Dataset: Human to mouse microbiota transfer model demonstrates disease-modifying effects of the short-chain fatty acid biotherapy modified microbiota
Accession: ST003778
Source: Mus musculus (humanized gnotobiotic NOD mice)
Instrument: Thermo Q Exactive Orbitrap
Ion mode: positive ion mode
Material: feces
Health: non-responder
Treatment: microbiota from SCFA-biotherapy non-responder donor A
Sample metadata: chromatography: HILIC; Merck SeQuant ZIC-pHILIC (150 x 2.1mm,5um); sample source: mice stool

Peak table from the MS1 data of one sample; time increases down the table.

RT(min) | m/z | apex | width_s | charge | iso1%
6.01 | 264.0869 | 1.2e6 | 75 | - | -
6.01 | 165.0551 | 1.0e6 | 56 | - | -
6.04 | 202.1079 | 1.8e6 | 58 | - | -
6.05 | 365.1450 | 2.3e6 | 55 | - | -
6.05 | 266.1024 | 2.2e6 | 81 | - | -
6.05 | 244.1183 | 1.9e6 | 97 | - | -
6.05 | 198.0767 | 1.7e6 | 76 | - | -
6.05 | 284.1119 | 1.7e6 | 80 | - | -
6.05 | 338.1731 | 1.4e6 | 30 | - | -
6.05 | 192.0689 | 9.6e5 | 53 | - | -
6.05 | 304.1183 | 9.4e5 | 56 | - | -
6.05 | 375.1765 | 9.3e5 | 39 | - | -
6.05 | 357.1660 | 8.6e5 | 17 | - | -
6.07 | 225.1237 | 4.2e6 | 89 | 1 | 14
6.07 | 248.0925 | 2.3e6 | 64 | - | -
6.07 | 174.1129 | 1.9e6 | 80 | - | -
6.07 | 351.1677 | 1.5e6 | 25 | - | -
6.07 | 185.1290 | 8.7e5 | 56 | - | -
6.08 | 274.0793 | 9.1e5 | 35 | - | -
6.08 | 408.1667 | 8.6e5 | 18 | - | -
6.10 | 283.1420 | 2.7e6 | 65 | - | -
6.10 | 268.1179 | 2.3e6 | 91 | - | -
6.10 | 182.0816 | 1.9e6 | 94 | - | -
6.10 | 251.1029 | 1.2e6 | 80 | - | -
6.13 | 262.1076 | 1.2e6 | 61 | - | -
6.15 | 294.0970 | 2.1e6 | 51 | - | -
6.15 | 174.0766 | 1.4e6 | 65 | - | -
6.15 | 368.1336 | 1.0e6 | 54 | - | -
6.15 | 276.1082 | 9.6e5 | 64 | - | -
6.16 | 240.0872 | 1.9e6 | 86 | - | -
6.16 | 255.1340 | 1.9e6 | 86 | - | -
6.16 | 231.1342 | 1.8e6 | 77 | - | -
6.16 | 144.1023 | 1.1e6 | 33 | - | -
6.16 | 378.1183 | 8.7e5 | 50 | - | -
6.18 | 267.1341 | 2.3e6 | 101 | - | -
6.18 | 229.1552 | 2.3e6 | 83 | - | -
6.18 | 229.1185 | 1.9e6 | 90 | - | -
6.18 | 322.1282 | 1.7e6 | 80 | - | -
6.18 | 192.0872 | 1.5e6 | 48 | - | -
6.18 | 340.1391 | 1.4e6 | 85 | - | -
6.18 | 338.1228 | 1.3e6 | 15 | - | -
6.18 | 253.1185 | 1.3e6 | 46 | - | -
6.18 | 296.1489 | 1.3e6 | 17 | - | -
6.18 | 300.1439 | 1.2e6 | 34 | - | -
6.18 | 180.0660 | 1.1e6 | 71 | - | -
6.18 | 223.1081 | 1.1e6 | 50 | - | -
6.18 | 328.1386 | 1.1e6 | 70 | - | -
6.18 | 218.0928 | 9.7e5 | 57 | - | -
6.18 | 246.0978 | 9.3e5 | 71 | - | -
6.18 | 176.0922 | 8.8e5 | 51 | - | -
6.19 | 130.0865 | 1.4e6 | 58 | - | -
6.19 | 383.1536 | 9.4e5 | 82 | - | -
6.19 | 154.0866 | 9.4e5 | 52 | - | -
6.19 | 148.0972 | 9.3e5 | 39 | - | -
6.21 | 272.1129 | 4.6e6 | 78 | - | -
6.21 | 281.1499 | 2.7e6 | 59 | - | -
6.21 | 285.1573 | 2.7e6 | 50 | - | -
6.21 | 380.1338 | 2.1e6 | 79 | 1 | 27
6.21 | 216.0871 | 1.3e6 | 58 | - | -
6.21 | 156.0659 | 1.2e6 | 93 | - | -
6.21 | 315.1554 | 1.2e6 | 53 | - | -
6.21 | 259.1292 | 1.1e6 | 82 | - | -
6.22 | 228.0872 | 1.7e6 | 51 | - | -
6.22 | 212.1496 | 1.1e6 | 15 | - | -
6.22 | 186.1130 | 1.0e6 | 44 | - | -
6.22 | 305.1496 | 8.9e5 | 42 | - | -
6.24 | 352.1381 | 3.2e6 | 86 | - | -
6.24 | 310.1287 | 2.7e6 | 81 | - | -
6.24 | 172.0973 | 2.1e6 | 100 | - | -
6.24 | 214.1080 | 2.1e6 | 87 | - | -
6.24 | 232.1185 | 1.5e6 | 61 | - | -
6.24 | 273.1450 | 1.3e6 | 44 | - | -
6.24 | 189.0697 | 9.3e5 | 75 | - | -
6.25 | 257.0816 | 2.2e6 | 53 | - | -
6.25 | 144.0659 | 1.1e6 | 73 | - | -
6.25 | 304.1394 | 1.1e6 | 15 | - | -
6.25 | 215.1031 | 9.4e5 | 41 | - | -
6.27 | 281.0922 | 3.7e6 | 45 | - | -
6.27 | 140.0709 | 1.3e6 | 70 | - | -
6.27 | 281.1138 | 1.1e6 | 67 | - | -
6.28 | 219.0869 | 4.2e6 | 78 | - | -
6.28 | 127.0389 | 3.1e6 | 85 | - | -
6.28 | 312.1078 | 3.0e6 | 89 | - | -
6.28 | 170.0816 | 1.7e6 | 73 | - | -
6.28 | 188.0923 | 1.6e6 | 82 | - | -
6.28 | 274.1289 | 1.2e6 | 85 | - | -
6.28 | 226.0826 | 1.1e6 | 82 | - | -
6.30 | 242.1027 | 1.6e6 | 96 | - | -
6.30 | 194.0821 | 1.2e6 | 70 | - | -
6.30 | 266.1246 | 1.1e6 | 71 | - | -
6.30 | 323.1237 | 9.6e5 | 36 | - | -
6.30 | 262.1292 | 9.2e5 | 45 | - | -
6.31 | 309.0376 | 1.7e6 | 50 | - | -
6.31 | 190.1079 | 1.6e6 | 71 | - | -
6.31 | 234.0771 | 1.5e6 | 102 | - | -
6.31 | 104.0707 | 1.4e6 | 78 | - | -
6.31 | 303.1557 | 1.1e6 | 69 | - | -
6.31 | 220.1184 | 1.0e6 | 32 | - | -
6.31 | 563.1377 | 8.9e5 | 27 | - | -
6.33 | 235.1082 | 3.7e6 | 96 | - | -
6.33 | 183.1134 | 1.4e6 | 46 | - | -
6.33 | 128.0709 | 1.2e6 | 79 | - | -
6.33 | 217.0642 | 9.5e5 | 54 | - | -
6.34 | 342.1540 | 1.8e6 | 63 | - | -
6.36 | 151.0968 | 3.5e6 | 94 | - | -
6.36 | 248.1143 | 2.4e6 | 99 | - | -
6.36 | 225.0762 | 1.4e6 | 38 | - | -
6.36 | 214.1188 | 8.8e5 | 95 | - | -
6.39 | 286.1284 | 1.1e6 | 85 | - | -
6.40 | 168.1235 | 1.6e6 | 79 | - | -
6.42 | 197.0926 | 1.3e6 | 52 | - | -
6.42 | 311.1832 | 1.1e6 | 97 | - | -
6.43 | 243.0868 | 2.2e6 | 98 | - | -
6.48 | 192.1388 | 1.1e6 | 73 | - | -
6.51 | 158.0816 | 2.9e6 | 82 | - | -
6.53 | 235.0606 | 1.1e6 | 96 | - | -
6.53 | 170.1009 | 8.7e5 | 85 | - | -
6.74 | 128.9537 | 1.6e6 | 56 | - | -
6.76 | 130.1593 | 1.1e6 | 85 | - | -
6.77 | 134.0814 | 1.8e6 | 94 | - | -
6.82 | 155.0818 | 4.1e6 | 89 | - | -
6.92 | 274.1003 | 9.3e5 | 41 | - | -
6.99 | 303.1706 | 1.0e6 | 22 | - | -
7.03 | 295.0804 | 1.3e6 | 55 | - | -
7.12 | 124.0589 | 1.8e6 | 82 | - | -
7.15 | 615.3168 | 1.2e6 | 28 | 1 | 43
7.28 | 276.1961 | 2.3e6 | 59 | 1 | 22
7.34 | 586.3417 | 2.6e6 | 26 | - | -
7.34 | 149.0237 | 8.9e5 | 59 | - | -
7.44 | 144.9825 | 4.3e6 | 15 | - | -
7.44 | 146.9807 | 1.6e6 | 20 | - | -
7.44 | 520.3670 | 9.6e5 | 11 | - | -
7.44 | 587.3450 | 9.1e5 | 26 | - | -
7.46 | 273.0762 | 1.2e6 | 11 | - | -
7.47 | 518.3491 | 2.2e6 | 16 | 1 | 34
7.47 | 431.2775 | 1.5e6 | 12 | 1 | 40
7.47 | 195.1233 | 1.1e6 | 16 | - | -
7.49 | 379.2120 | 2.4e6 | 7 | - | -
7.49 | 411.1923 | 2.3e6 | 12 | - | -
7.49 | 391.2851 | 1.2e6 | 10 | - | -
7.49 | 231.1707 | 1.2e6 | 12 | - | -
7.52 | 362.2541 | 3.9e6 | 5 | 1 | 22
7.52 | 549.3243 | 3.0e6 | 9 | - | -
7.52 | 532.2953 | 1.9e6 | 6 | - | -
7.52 | 423.2750 | 1.8e6 | 5 | 1 | 30
7.52 | 373.2745 | 1.5e6 | 7 | - | -
7.52 | 229.1439 | 1.2e6 | 7 | - | -
7.52 | 241.1276 | 1.0e6 | 5 | - | -
7.52 | 355.2642 | 9.6e5 | 7 | - | -
7.53 | 376.1415 | 2.6e6 | 11 | - | -
7.53 | 291.1960 | 1.1e6 | 13 | - | -
7.53 | 327.2176 | 9.0e5 | 5 | - | -
7.53 | 338.1737 | 8.6e5 | 4 | - | -
7.53 | 607.3137 | 8.6e5 | 5 | - | -
7.55 | 426.1979 | 1.1e6 | 11 | - | -
7.56 | 464.3129 | 1.2e6 | 7 | - | -
7.56 | 568.3406 | 9.1e5 | 8 | - | -
7.56 | 651.3609 | 8.9e5 | 10 | - | -
7.58 | 701.4941 | 2.6e6 | 7 | 1 | 39
7.58 | 453.8455 | 2.1e6 | 8 | - | -
7.58 | 480.3463 | 1.8e6 | 4 | - | -
7.58 | 480.3094 | 1.7e6 | 7 | - | -
7.58 | 438.2990 | 1.5e6 | 4 | - | -
7.58 | 113.3349 | 1.5e6 | 5 | - | -
7.58 | 466.3286 | 1.4e6 | 5 | - | -
7.58 | 259.0966 | 1.0e6 | 4 | - | -
7.60 | 611.2663 | 2.9e6 | 11 | - | -
7.60 | 355.1860 | 2.5e6 | 13 | - | -
7.60 | 350.1234 | 2.0e6 | 10 | - | -
7.60 | 238.0715 | 1.9e6 | 12 | - | -
7.60 | 348.1445 | 1.6e6 | 19 | - | -
7.60 | 236.1130 | 1.6e6 | 14 | - | -
7.60 | 291.1334 | 1.4e6 | 12 | - | -
7.60 | 369.1665 | 1.4e6 | 5 | - | -
7.60 | 332.1136 | 1.2e6 | 5 | - | -
7.60 | 437.1931 | 1.2e6 | 41 | - | -
7.61 | 310.0911 | 4.5e6 | 11 | - | -
7.61 | 253.0710 | 2.7e6 | 6 | - | -
7.61 | 243.0869 | 2.6e6 | 8 | - | -
7.61 | 308.1126 | 2.0e6 | 32 | - | -
7.61 | 482.3242 | 2.0e6 | 5 | - | -
7.61 | 219.0869 | 2.0e6 | 9 | - | -
7.61 | 334.1292 | 1.8e6 | 7 | - | -
7.61 | 268.1301 | 1.8e6 | 16 | - | -
7.61 | 393.1667 | 1.5e6 | 10 | - | -
7.61 | 366.1531 | 1.5e6 | 21 | - | -
7.61 | 320.1618 | 1.4e6 | 5 | - | -
7.61 | 368.1702 | 1.4e6 | 6 | - | -
7.61 | 482.3603 | 1.4e6 | 5 | - | -
7.61 | 368.1329 | 1.2e6 | 23 | - | -
7.61 | 296.1628 | 1.1e6 | 6 | - | -
7.61 | 345.1451 | 1.1e6 | 5 | - | -
7.63 | 294.0974 | 4.4e6 | 7 | - | -
7.63 | 324.1436 | 3.9e6 | 14 | - | -
7.63 | 380.1339 | 3.5e6 | 11 | - | -
7.63 | 323.1236 | 3.5e6 | 6 | - | -
7.63 | 302.3060 | 3.3e6 | 12 | - | -
7.63 | 266.1245 | 3.2e6 | 5 | - | -
7.63 | 303.1713 | 3.2e6 | 5 | - | -
7.63 | 254.1505 | 3.1e6 | 7 | - | -
7.63 | 401.3379 | 3.0e6 | 6 | - | -
7.63 | 287.1393 | 2.9e6 | 6 | - | -
7.63 | 386.1228 | 2.8e6 | 4 | - | -
7.63 | 351.1545 | 2.6e6 | 14 | - | -
7.63 | 374.2452 | 2.6e6 | 5 | - | -
7.63 | 468.3070 | 2.5e6 | 6 | - | -
7.63 | 212.1286 | 2.4e6 | 9 | - | -
7.63 | 154.0869 | 2.3e6 | 7 | - | -
7.63 | 365.1711 | 2.3e6 | 7 | - | -
7.63 | 361.1398 | 2.2e6 | 8 | - | -
7.63 | 344.2802 | 2.2e6 | 4 | - | -
7.63 | 306.1335 | 2.2e6 | 5 | - | -
7.63 | 304.1187 | 2.1e6 | 8 | - | -
7.63 | 277.1187 | 2.0e6 | 7 | - | -
7.63 | 266.1394 | 2.0e6 | 10 | - | -
7.63 | 308.1496 | 2.0e6 | 9 | - | -
7.63 | 364.1391 | 1.9e6 | 21 | - | -
7.63 | 319.1653 | 1.9e6 | 6 | - | -
7.63 | 215.1396 | 1.9e6 | 11 | - | -
7.63 | 417.2027 | 1.9e6 | 7 | - | -
7.63 | 198.1133 | 1.9e6 | 11 | - | -
7.63 | 394.1510 | 1.8e6 | 8 | - | -
7.63 | 338.1605 | 1.8e6 | 6 | - | -
7.63 | 341.1511 | 1.7e6 | 6 | - | -
7.63 | 337.1400 | 1.7e6 | 23 | - | -
7.63 | 448.2811 | 1.6e6 | 6 | - | -
7.63 | 334.1783 | 1.6e6 | 5 | - | -
7.63 | 336.1935 | 1.6e6 | 7 | - | -
7.63 | 378.1186 | 1.6e6 | 18 | - | -
7.63 | 261.1237 | 1.5e6 | 8 | - | -
7.63 | 318.1547 | 1.5e6 | 30 | - | -
7.63 | 516.3007 | 1.5e6 | 8 | - | -
7.63 | 324.1269 | 1.3e6 | 5 | - | -
7.63 | 251.1392 | 1.3e6 | 5 | - | -
7.63 | 389.1708 | 1.2e6 | 12 | - | -
7.63 | 498.2889 | 1.1e6 | 11 | - | -
7.63 | 275.1391 | 1.1e6 | 12 | - | -
7.63 | 329.1710 | 1.1e6 | 44 | - | -
7.63 | 396.1654 | 9.8e5 | 12 | - | -
7.64 | 127.0504 | 4.5e6 | 7 | - | -
7.64 | 260.1286 | 4.1e6 | 5 | - | -
7.64 | 298.0970 | 4.0e6 | 5 | - | -
7.64 | 325.1758 | 3.9e6 | 11 | 1 | 31
7.64 | 323.1599 | 3.9e6 | 10 | - | -
7.64 | 334.2381 | 3.8e6 | 6 | - | -
7.64 | 314.1230 | 3.8e6 | 23 | - | -
7.64 | 335.1605 | 3.7e6 | 7 | - | -
7.64 | 321.2177 | 3.6e6 | 8 | - | -
7.64 | 270.1336 | 3.4e6 | 22 | - | -
7.64 | 280.1177 | 3.3e6 | 11 | - | -
7.64 | 326.1596 | 3.2e6 | 8 | - | -
7.64 | 209.0928 | 3.1e6 | 5 | - | -
7.64 | 184.1087 | 3.0e6 | 5 | - | -
7.64 | 336.2290 | 3.0e6 | 7 | - | -
7.64 | 300.1434 | 3.0e6 | 32 | - | -
7.64 | 340.1384 | 3.0e6 | 27 | - | -
7.64 | 541.2665 | 2.9e6 | 5 | - | -
7.64 | 220.0975 | 2.8e6 | 7 | - | -
7.64 | 452.3179 | 2.8e6 | 19 | - | -
7.64 | 347.1603 | 2.7e6 | 6 | - | -
7.64 | 292.1178 | 2.5e6 | 11 | - | -
7.64 | 237.1240 | 2.5e6 | 8 | - | -
7.64 | 293.1498 | 2.5e6 | 7 | - | -
7.64 | 321.1442 | 2.5e6 | 68 | - | -
7.64 | 296.1486 | 2.5e6 | 8 | - | -
7.64 | 208.1340 | 2.4e6 | 5 | - | -
7.64 | 354.1545 | 2.4e6 | 9 | - | -
7.64 | 400.2481 | 2.4e6 | 5 | - | -
7.64 | 301.1189 | 2.3e6 | 7 | - | -
7.64 | 206.1182 | 2.2e6 | 5 | - | -
7.64 | 379.1503 | 2.2e6 | 9 | - | -
7.64 | 332.1976 | 2.2e6 | 6 | - | -
7.64 | 254.1391 | 2.1e6 | 11 | - | -
7.64 | 542.2711 | 2.1e6 | 11 | - | -
7.64 | 196.1338 | 2.0e6 | 5 | - | -
7.64 | 273.1231 | 2.0e6 | 13 | - | -
7.64 | 153.0663 | 2.0e6 | 7 | - | -
7.64 | 257.1500 | 2.0e6 | 27 | - | -
7.64 | 349.1762 | 2.0e6 | 5 | - | -
7.64 | 200.1399 | 1.9e6 | 5 | - | -
7.64 | 264.1235 | 1.9e6 | 11 | - | -
7.64 | 258.0797 | 1.9e6 | 13 | - | -
7.64 | 250.1443 | 1.9e6 | 6 | - | -
7.64 | 188.1287 | 1.8e6 | 10 | - | -
7.64 | 333.1448 | 1.8e6 | 8 | - | -
7.64 | 278.1392 | 1.8e6 | 10 | - | -
7.64 | 343.1295 | 1.8e6 | 10 | - | -
7.64 | 368.1131 | 1.8e6 | 7 | - | -
7.64 | 338.1375 | 1.7e6 | 8 | - | -
7.64 | 317.1505 | 1.7e6 | 5 | - | -
7.64 | 242.1393 | 1.7e6 | 13 | - | -
7.64 | 275.1027 | 1.7e6 | 12 | - | -
7.64 | 398.2331 | 1.7e6 | 4 | - | -
7.64 | 204.1601 | 1.7e6 | 5 | - | -
7.64 | 415.1868 | 1.7e6 | 6 | - | -
7.64 | 264.0870 | 1.6e6 | 13 | - | -
7.64 | 312.1600 | 1.6e6 | 21 | - | -
7.64 | 280.1544 | 1.5e6 | 14 | - | -
7.64 | 336.1450 | 1.5e6 | 10 | - | -
7.64 | 362.2077 | 1.5e6 | 12 | - | -
7.64 | 246.1129 | 1.4e6 | 9 | - | -
7.64 | 375.1565 | 1.4e6 | 9 | - | -
7.64 | 301.1540 | 1.4e6 | 7 | - | -
7.64 | 299.1602 | 1.4e6 | 11 | - | -
7.64 | 351.1919 | 1.3e6 | 10 | - | -
7.64 | 236.1288 | 1.3e6 | 6 | - | -
7.64 | 424.3070 | 1.3e6 | 12 | - | -
7.64 | 253.1552 | 1.3e6 | 27 | - | -
7.64 | 290.1390 | 1.3e6 | 4 | - | -
7.64 | 324.1076 | 1.3e6 | 73 | - | -
7.64 | 306.0980 | 1.2e6 | 14 | - | -
7.64 | 357.1456 | 1.2e6 | 7 | - | -
7.64 | 249.1237 | 1.2e6 | 12 | - | -
7.64 | 346.1873 | 1.2e6 | 5 | - | -
7.64 | 407.1813 | 1.2e6 | 6 | - | -
7.64 | 333.2183 | 1.2e6 | 5 | - | -
7.64 | 183.1135 | 1.1e6 | 7 | - | -
7.64 | 450.2974 | 1.1e6 | 7 | - | -
7.64 | 350.1741 | 1.0e6 | 11 | - | -
7.64 | 360.1086 | 1.0e6 | 9 | - | -
7.64 | 450.0830 | 9.7e5 | 5 | - | -
7.64 | 180.1024 | 9.6e5 | 6 | - | -
7.64 | 218.0825 | 8.9e5 | 17 | - | -
7.64 | 354.1180 | 8.8e5 | 24 | - | -
7.66 | 349.1512 | 4.6e6 | 7 | - | -
7.66 | 310.1290 | 3.7e6 | 11 | - | -
7.66 | 279.1343 | 3.7e6 | 10 | - | -
7.66 | 329.1144 | 3.6e6 | 8 | 1 | 33
7.66 | 313.1191 | 3.6e6 | 7 | - | -
7.66 | 337.1759 | 3.0e6 | 12 | - | -
7.66 | 263.1393 | 3.0e6 | 14 | 1 | 31
7.66 | 317.1134 | 2.7e6 | 19 | 1 | 34
7.66 | 262.1075 | 2.7e6 | 8 | - | -
7.66 | 353.1702 | 2.5e6 | 35 | - | -
7.66 | 363.1553 | 2.5e6 | 9 | - | -
7.66 | 307.1659 | 2.4e6 | 6 | - | -
7.66 | 283.1281 | 2.4e6 | 9 | - | -
7.66 | 258.1458 | 2.3e6 | 7 | - | -
7.66 | 350.2089 | 1.8e6 | 7 | - | -
7.66 | 373.3071 | 1.7e6 | 7 | - | -
7.66 | 423.1774 | 1.7e6 | 25 | - | -
7.66 | 285.1245 | 1.7e6 | 5 | - | -
7.66 | 435.2234 | 1.6e6 | 6 | - | -
7.66 | 395.1822 | 1.6e6 | 10 | - | -
7.66 | 306.1481 | 1.6e6 | 9 | - | -
7.66 | 247.1084 | 1.4e6 | 9 | - | -
7.66 | 302.1036 | 1.3e6 | 8 | - | -
7.66 | 352.1881 | 1.3e6 | 6 | - | -
7.66 | 241.1553 | 1.2e6 | 6 | - | -
7.66 | 506.1942 | 1.2e6 | 9 | - | -
7.66 | 405.1661 | 1.2e6 | 36 | - | -
7.66 | 322.1773 | 1.2e6 | 7 | - | -
7.66 | 302.1596 | 1.1e6 | 13 | - | -
7.66 | 418.1996 | 1.1e6 | 6 | - | -
7.66 | 300.1930 | 1.0e6 | 5 | - | -
7.66 | 305.1137 | 9.0e5 | 10 | - | -
7.67 | 325.1385 | 4.3e6 | 24 | - | -
7.67 | 248.0926 | 3.9e6 | 8 | - | -
7.67 | 341.1702 | 3.7e6 | 10 | - | -
7.67 | 258.1343 | 3.5e6 | 14 | - | -
7.67 | 549.2875 | 3.3e6 | 9 | - | -
7.67 | 252.1234 | 3.2e6 | 16 | - | -
7.67 | 298.1278 | 2.7e6 | 48 | - | -
7.67 | 186.1131 | 2.1e6 | 23 | - | -
7.67 | 278.1020 | 2.1e6 | 25 | - | -
7.67 | 174.1130 | 2.0e6 | 10 | - | -
7.67 | 190.0505 | 2.0e6 | 10 | - | -
7.67 | 355.1500 | 1.9e6 | 16 | - | -
7.67 | 356.1337 | 1.6e6 | 29 | - | -
7.67 | 432.3321 | 1.6e6 | 5 | - | -
7.67 | 272.1495 | 1.4e6 | 18 | - | -
7.67 | 332.1704 | 1.4e6 | 25 | - | -
7.67 | 367.1869 | 1.4e6 | 10 | - | -
7.67 | 133.1015 | 1.3e6 | 8 | - | -
7.67 | 255.1581 | 1.0e6 | 11 | - | -
7.67 | 396.1287 | 9.9e5 | 31 | - | -
7.69 | 327.1543 | 4.0e6 | 10 | - | -
7.69 | 334.1641 | 3.5e6 | 8 | - | -
7.69 | 284.1256 | 3.4e6 | 6 | - | -
7.69 | 301.1037 | 3.0e6 | 5 | - | -
7.69 | 271.1908 | 2.7e6 | 7 | - | -
7.69 | 216.1025 | 2.4e6 | 7 | - | -
7.69 | 255.0867 | 2.2e6 | 18 | - | -
7.69 | 616.2847 | 2.0e6 | 9 | - | -
7.69 | 293.1133 | 1.8e6 | 22 | - | -
7.69 | 232.1548 | 1.7e6 | 17 | - | -
7.69 | 266.0663 | 1.5e6 | 5 | - | -
7.69 | 228.1599 | 1.3e6 | 5 | - | -
7.69 | 218.1393 | 1.2e6 | 22 | - | -
7.69 | 409.1639 | 1.2e6 | 5 | - | -
7.69 | 271.1078 | 1.2e6 | 5 | - | -
7.70 | 222.0767 | 4.3e6 | 8 | - | -
7.70 | 216.1237 | 3.6e6 | 20 | - | -
7.70 | 233.1499 | 3.5e6 | 18 | - | -
7.70 | 223.1698 | 2.7e6 | 10 | - | -
7.70 | 226.1191 | 2.4e6 | 20 | - | -
7.70 | 269.0661 | 2.2e6 | 6 | - | -
7.70 | 367.1499 | 2.0e6 | 16 | - | -
7.70 | 118.0865 | 2.0e6 | 12 | - | -
7.70 | 263.1034 | 1.9e6 | 8 | - | -
